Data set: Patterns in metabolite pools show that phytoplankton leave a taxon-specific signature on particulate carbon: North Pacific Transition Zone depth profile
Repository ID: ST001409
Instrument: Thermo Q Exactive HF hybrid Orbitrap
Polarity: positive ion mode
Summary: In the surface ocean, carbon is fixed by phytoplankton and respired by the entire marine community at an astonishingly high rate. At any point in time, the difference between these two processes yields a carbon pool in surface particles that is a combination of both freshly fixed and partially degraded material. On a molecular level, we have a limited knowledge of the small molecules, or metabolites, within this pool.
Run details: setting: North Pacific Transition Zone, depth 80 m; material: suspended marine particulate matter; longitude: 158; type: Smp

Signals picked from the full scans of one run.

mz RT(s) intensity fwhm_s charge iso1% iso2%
244.118 481 5.5e4 41 - - -
396.169 481 4.9e4 36 - - -
225.021 481 4.3e4 39 - - -
126.055 481 4.2e4 41 - - -
100.025 481 4.1e4 19 - - -
208.100 481 4.1e4 13 - - -
200.103 481 3.6e4 20 - - -
115.095 481 3.5e4 34 - - -
382.200 481 3.4e4 6 - - -
274.151 481 1.2e5 46 - - -
186.113 481 5.1e4 24 - - -
188.038 481 4.9e4 10 - - -
313.000 481 4.8e4 39 - - -
161.096 481 4.5e4 4 - - -
132.077 481 4.3e4 46 - - -
197.008 481 4.0e4 20 - - -
82.066 481 3.7e4 6 - - -
285.181 481 3.6e4 31 - - -
115.087 481 3.5e4 9 - - -
174.124 481 3.3e4 9 - - -
211.108 482 3.8e4 16 - - -
172.097 483 4.4e4 30 - - -
154.061 483 3.9e4 20 - - -
105.045 483 3.5e4 33 - - -
213.094 484 2.3e5 5 - - -
147.113 484 7.6e4 191 - - -
169.127 484 4.6e4 14 - - -
227.501 484 3.6e4 10 - - -
228.069 484 3.4e4 11 - - -
105.066 485 8.9e4 124 - - -
354.051 485 6.9e4 46 - - -
167.045 485 4.0e4 12 - - -
107.049 485 3.6e4 5 - - -
196.144 485 3.5e4 7 - - -
129.077 486 8.0e4 40 - - -
140.038 486 7.2e4 34 - - -
134.071 486 6.4e4 53 - - -
288.290 486 5.7e4 118 - - -
175.087 486 4.8e4 85 - - -
167.082 486 4.6e4 114 - - -
243.149 486 4.3e4 49 - - -
281.150 486 4.1e4 40 - - -
202.108 486 3.7e4 26 - - -
380.173 486 3.6e4 17 - - -
301.176 486 3.2e4 5 - - -
163.087 486 3.2e4 28 - - -
94.546 487 1.9e5 21 - - -
183.028 487 6.1e4 32 - - -
170.092 487 5.6e4 46 - - -
257.165 487 4.2e4 27 - - -
203.139 487 4.2e4 9 - - -
249.185 487 3.8e4 35 - - -
218.129 487 3.6e4 12 - - -
194.093 487 3.5e4 14 - - -
126.086 487 3.5e4 10 - - -
161.096 487 3.2e4 5 - - -
188.128 488 5.9e4 55 - - -
205.109 488 4.9e4 123 - - -
199.181 488 4.9e4 81 - - -
377.041 488 4.3e4 6 - - -
164.093 488 4.0e4 23 - - -
366.210 488 3.7e4 11 - - -
165.077 488 3.5e4 41 - - -
283.165 488 3.4e4 23 - - -
243.134 488 3.2e4 21 - - -
118.065 489 2.4e5 171 - - -
127.050 489 1.1e5 49 - - -
279.159 489 5.2e4 117 - - -
163.133 489 4.7e4 96 - - -
206.980 489 4.1e4 19 - - -
272.970 489 3.6e4 31 - - -
152.118 489 3.3e4 24 - - -
432.238 489 3.3e4 9 - - -
150.112 490 4.9e4 148 - - -
149.071 490 4.8e4 45 - - -
190.050 490 4.8e4 93 - - -
109.040 490 3.6e4 9 - - -
244.988 490 3.9e4 23 - - -
624.029 490 3.5e4 5 - - -
176.128 491 1.4e5 17 - - -
244.093 491 1.3e5 14 - - -
163.075 492 4.7e4 24 - - -
159.113 492 3.8e4 16 - - -
211.144 492 3.6e4 39 - - -
144.085 493 1.4e5 15 - - -
333.169 493 1.0e5 14 - - -
121.040 493 6.2e4 10 - - -
148.039 493 5.6e4 56 - - -
93.045 493 5.0e4 27 - - -
245.150 493 4.6e4 98 - - -
149.060 493 4.5e4 103 - - -
524.216 493 4.0e4 8 - - -
251.985 493 4.0e4 38 - - -
226.180 493 3.9e4 26 - - -
196.097 493 3.9e4 16 - - -
208.108 493 3.3e4 16 - - -
177.055 493 3.2e4 18 - - -
159.076 494 4.8e4 37 - - -
152.036 494 3.9e4 6 - - -
138.091 494 3.7e4 32 - - -
284.295 494 3.4e4 30 - - -
227.498 494 3.1e4 9 - - -
311.020 495 4.5e4 28 - - -
246.986 496 5.4e4 51 - - -
249.123 496 4.2e4 25 - - -
121.072 496 3.9e4 39 - - -
336.326 496 3.8e4 23 - - -
174.103 496 3.2e4 8 - - -
155.118 497 3.9e4 11 - - -
204.982 497 3.2e4 17 - - -
143.154 498 3.3e4 11 - - -
185.092 499 2.4e5 17 - - -
174.112 499 2.3e5 25 - - -
274.274 499 3.6e4 128 - - -
209.084 499 3.3e4 11 - - -
150.091 499 3.2e4 7 - - -
209.092 500 2.2e5 50 - - -
94.546 500 1.8e5 13 - - -
115.087 500 3.8e4 20 - - -
200.128 500 5.0e4 28 - - -
172.110 500 4.3e4 95 - - -
170.118 501 2.0e5 19 - - -
179.118 501 3.9e4 15 - - -
126.111 501 3.6e4 15 - - -
72.081 502 1.8e5 39 - - -
174.039 502 3.2e4 7 - - -
153.041 504 4.8e4 13 - - -
153.054 505 8.7e4 12 - - -
105.043 505 8.6e4 40 - - -
135.030 505 6.5e4 10 - - -
110.035 505 3.8e4 7 - - -
107.090 505 3.6e4 11 - - -
94.546 507 1.9e5 12 - - -
125.130 507 6.1e4 27 - - -
439.211 507 4.0e4 28 - - -
198.080 508 8.9e4 12 - - -
146.092 508 5.7e4 37 - - -
122.097 508 4.4e4 119 - - -
115.060 508 3.7e4 5 - - -
241.029 509 2.3e5 15 - - -
80.132 509 1.9e5 28 - - -
243.026 509 8.6e4 14 - - -
145.050 509 8.5e4 15 - - -
164.082 509 6.8e4 29 - - -
717.881 509 5.3e4 30 - - -
719.879 509 4.8e4 30 - - -
409.840 509 4.5e4 23 - - -
398.757 509 3.5e4 24 - - -
211.144 509 3.2e4 33 - - -
227.499 509 3.2e4 6 - - -
229.122 510 4.4e4 20 - - -
129.139 510 3.7e4 34 - - -
801.646 510 3.5e4 13 - - -
615.261 510 3.2e4 16 - - -
146.118 511 2.5e5 16 - - -
427.023 511 1.0e5 30 - - -
228.080 511 7.9e4 16 - - -
302.912 511 3.9e4 37 - - -
123.028 511 1.1e5 15 - - -
87.092 511 1.1e5 4 - - -
144.102 511 1.0e5 19 - - -
241.960 511 1.0e5 45 - - -
440.781 511 9.8e4 24 - - -
299.884 511 6.4e4 30 - - -
285.144 511 6.2e4 15 - - -
410.943 511 4.8e4 48 - - -
317.831 511 4.6e4 29 - - -
385.197 511 4.0e4 14 - - -
122.035 512 9.8e4 13 - - -
115.059 512 5.5e4 16 - - -
108.081 512 4.2e4 87 - - -
202.108 512 3.5e4 18 - - -
100.025 513 3.1e4 23 - - -
438.783 514 1.3e5 24 - - -
243.958 514 1.1e5 42 - - -
393.761 514 4.7e4 27 - - -
442.779 514 3.8e4 18 - - -
341.831 515 2.4e5 23 - - -
226.983 515 2.0e5 44 - - -
425.025 515 2.0e5 31 - - -
186.954 515 1.9e5 44 - - -
147.047 515 1.8e5 14 - - -
395.759 515 1.8e5 28 - - -
308.892 515 1.6e5 22 - - -
504.795 515 1.6e5 17 - - -
314.886 515 1.6e5 19 - - -
601.748 515 1.4e5 23 - - -
510.790 515 1.3e5 21 - - -
436.785 515 1.0e5 19 - - -
423.027 515 9.0e4 33 - - -
337.835 515 7.6e4 21 - - -
244.878 515 5.7e4 36 - - -
240.882 515 4.3e4 31 - - -
301.882 515 4.3e4 31 - - -
411.839 515 4.1e4 17 - - -
168.102 515 3.3e4 16 - - -
249.185 515 3.3e4 14 - - -
506.794 516 2.5e5 21 - - -
399.755 516 2.2e5 29 - - -
339.833 516 2.1e5 29 1 15 -
609.740 516 1.2e5 21 - - -
412.941 516 8.2e4 51 - - -
401.753 516 6.9e4 21 - - -
414.939 516 5.9e4 50 - - -
298.806 516 5.6e4 28 - - -
315.833 516 5.3e4 22 - - -
313.143 516 5.1e4 52 - - -
297.886 516 4.2e4 16 - - -
256.300 516 3.4e4 64 - - -
128.107 516 3.4e4 10 - - -
260.891 516 3.1e4 7 - - -
300.804 518 5.5e4 29 - - -
282.910 520 5.6e4 32 - - -
149.071 520 3.7e4 46 - - -
343.829 521 1.0e5 28 - - -
242.880 521 8.8e4 32 - - -
100.059 521 3.1e4 12 - - -
509.894 522 6.6e4 51 - - -
287.902 522 4.7e4 33 - - -
189.123 523 7.2e4 16 - - -
171.076 523 6.7e4 19 - - -
511.892 523 6.4e4 48 - - -
168.065 523 5.0e4 29 - - -
115.095 523 3.3e4 17 - - -
202.966 524 5.4e4 37 - - -
288.862 524 3.3e4 16 - - -
165.064 525 4.2e4 5 - - -
95.546 525 3.4e4 8 - - -
130.050 526 8.0e4 14 - - -
184.956 527 1.8e5 43 - - -
204.964 527 5.6e4 46 - - -
244.988 527 4.2e4 21 - - -
439.211 527 4.0e4 60 - - -
152.118 527 3.6e4 34 - - -
126.111 527 3.4e4 9 - - -
204.982 528 3.9e4 30 - - -
155.118 528 3.3e4 6 - - -
213.094 529 1.5e5 15 - - -
228.134 530 2.0e5 16 - - -
184.108 530 9.5e4 20 - - -
357.015 530 9.2e4 59 - - -
355.017 530 8.7e4 57 - - -
192.078 530 3.5e4 11 - - -
137.082 530 3.4e4 8 - - -
336.326 531 3.8e4 32 - - -
196.144 531 3.5e4 26 - - -
96.058 532 5.1e4 39 - - -
206.980 532 5.0e4 19 - - -
170.129 532 4.5e4 41 - - -
284.295 532 3.6e4 46 - - -
216.085 532 3.2e4 7 - - -
169.061 533 3.8e4 13 - - -
240.123 533 3.1e4 11 - - -
154.134 534 1.6e5 14 - - -
176.082 534 3.7e4 14 - - -
243.149 534 3.5e4 34 - - -
103.956 535 1.5e5 16 - - -
324.846 535 1.2e5 10 - - -
145.979 535 6.7e4 18 - - -
194.887 535 5.0e4 8 - - -
138.091 535 3.7e4 29 - - -
444.867 536 9.4e4 14 - - -
219.899 536 5.4e4 9 - - -
285.971 536 5.3e4 31 - - -
283.973 536 4.6e4 31 - - -
243.207 536 4.4e4 27 - - -
131.162 536 4.1e4 124 - - -
456.885 536 3.9e4 8 - - -
163.033 536 3.6e4 15 - - -
159.076 536 3.5e4 32 - - -
143.048 537 1.7e5 48 - - -
442.869 537 1.1e5 12 - - -
130.967 537 7.1e4 12 - - -
311.020 537 4.5e4 18 - - -
326.844 537 4.2e4 14 - - -
126.055 537 3.4e4 36 - - -
161.096 537 3.3e4 24 - - -
235.081 537 3.3e4 22 - - -
105.954 538 7.3e4 15 - - -
322.847 538 6.3e4 13 - - -
192.888 538 5.6e4 10 - - -
217.107 538 5.2e4 27 - - -
354.051 538 5.0e4 23 - - -
227.499 538 4.6e4 28 - - -
221.897 538 4.0e4 7 - - -
93.045 538 3.9e4 11 - - -
176.093 538 3.7e4 20 - - -
336.181 538 3.7e4 39 - - -
135.102 538 3.5e4 6 - - -
148.039 538 3.3e4 8 - - -
183.028 539 8.6e4 25 - - -
105.045 539 3.7e4 49 - - -
257.165 539 3.2e4 24 - - -
143.067 540 5.6e4 23 - - -
312.910 540 5.5e4 13 - - -
181.108 540 5.4e4 55 - - -
244.118 540 4.5e4 56 - - -
132.965 540 3.9e4 13 - - -
92.071 540 3.6e4 24 - - -
215.103 540 3.6e4 55 - - -
458.882 540 3.5e4 9 - - -
269.035 540 3.5e4 8 - - -
179.054 541 1.2e5 49 - - -
122.006 541 7.3e4 15 - - -
414.989 541 5.6e4 11 - - -
256.263 541 4.5e4 43 - - -
192.113 541 3.8e4 57 - - -
428.276 541 3.7e4 19 - - -
239.021 541 3.7e4 15 - - -
97.065 541 3.4e4 12 - - -
300.192 541 3.4e4 13 - - -
82.066 541 3.3e4 76 - - -
194.092 541 3.1e4 32 - - -
94.546 541 2.3e5 35 - - -
156.079 541 2.2e5 14 - - -
142.052 541 1.5e5 44 - - -
97.992 541 1.5e5 43 - - -
141.031 541 1.4e5 8 - - -
444.270 541 1.2e5 22 - - -
199.042 541 1.1e5 21 - - -
313.000 541 1.0e5 20 - - -
153.033 541 9.9e4 30 - - -
285.030 541 7.1e4 23 - - -
138.027 541 6.9e4 49 - - -
146.118 541 5.7e4 20 - - -
183.098 541 5.5e4 46 - - -
124.037 541 5.0e4 34 - - -
183.073 541 4.7e4 20 - - -
313.044 541 4.5e4 19 - - -
63.058 541 4.4e4 51 - - -
163.075 541 4.4e4 88 - - -
309.041 541 4.0e4 10 - - -
155.581 541 4.0e4 7 - - -
167.013 541 3.5e4 15 - - -
107.049 541 3.4e4 55 - - -
156.138 541 3.4e4 31 - - -
183.113 541 3.3e4 7 - - -
192.062 542 2.4e5 34 1 15 17
180.044 542 1.8e5 36 - - -
110.084 542 1.7e5 14 - - -
178.107 542 1.0e5 32 - - -
207.073 542 8.5e4 54 - - -
366.051 542 7.3e4 14 - - -
144.077 542 5.0e4 27 - - -
385.197 542 4.7e4 26 - - -
424.186 542 4.6e4 17 - - -
224.095 542 3.8e4 15 - - -
110.080 542 3.6e4 11 - - -
237.959 542 3.5e4 5 - - -
327.158 543 3.3e4 6 - - -
82.014 544 1.9e5 50 - - -
166.083 544 5.7e4 23 - - -
120.096 544 4.6e4 14 - - -
368.992 544 4.3e4 8 - - -
154.584 544 3.7e4 7 - - -
100.059 544 3.3e4 25 - - -
134.081 544 3.3e4 23 - - -
423.183 545 2.1e5 25 - - -
225.021 545 7.7e4 19 - - -
152.036 545 7.2e4 33 - - -
229.118 545 5.6e4 40 - - -
372.089 545 5.5e4 7 - - -
315.301 545 4.8e4 33 - - -
230.150 545 4.0e4 26 - - -
179.118 545 3.9e4 6 - - -
336.326 545 3.8e4 25 - - -
75.097 545 3.5e4 5 - - -
445.274 545 3.4e4 9 - - -
270.279 545 3.3e4 15 - - -
76.103 546 1.1e5 13 - - -
152.047 546 6.9e4 82 - - -
195.088 546 6.8e4 60 - - -
183.161 546 6.3e4 135 - - -
334.202 546 5.7e4 10 - - -
100.025 546 5.3e4 40 - - -
241.004 546 4.4e4 29 - - -
228.069 546 4.0e4 22 - - -
195.113 547 4.2e4 27 - - -
166.071 548 1.1e5 40 - - -
227.498 548 4.1e4 4 - - -
222.112 549 2.3e5 109 - - -
136.087 549 1.4e5 34 - - -
201.039 549 8.5e4 35 - - -
196.097 549 5.0e4 18 - - -
159.113 549 4.8e4 43 - - -
85.051 549 4.4e4 86 - - -
142.123 549 3.9e4 46 - - -
161.092 549 3.8e4 56 - - -
140.067 549 3.2e4 15 - - -
292.023 549 3.1e4 20 - - -
105.034 549 3.1e4 11 - - -
144.102 550 2.5e5 39 - - -
103.087 550 1.9e5 4 - - -
213.094 550 1.9e5 11 - - -
75.056 550 1.9e5 5 - - -
73.077 550 1.8e5 6 - - -
145.097 550 1.1e5 19 - - -
146.092 550 9.6e4 4 - - -
89.035 550 9.5e4 7 - - -
100.051 550 8.4e4 5 - - -
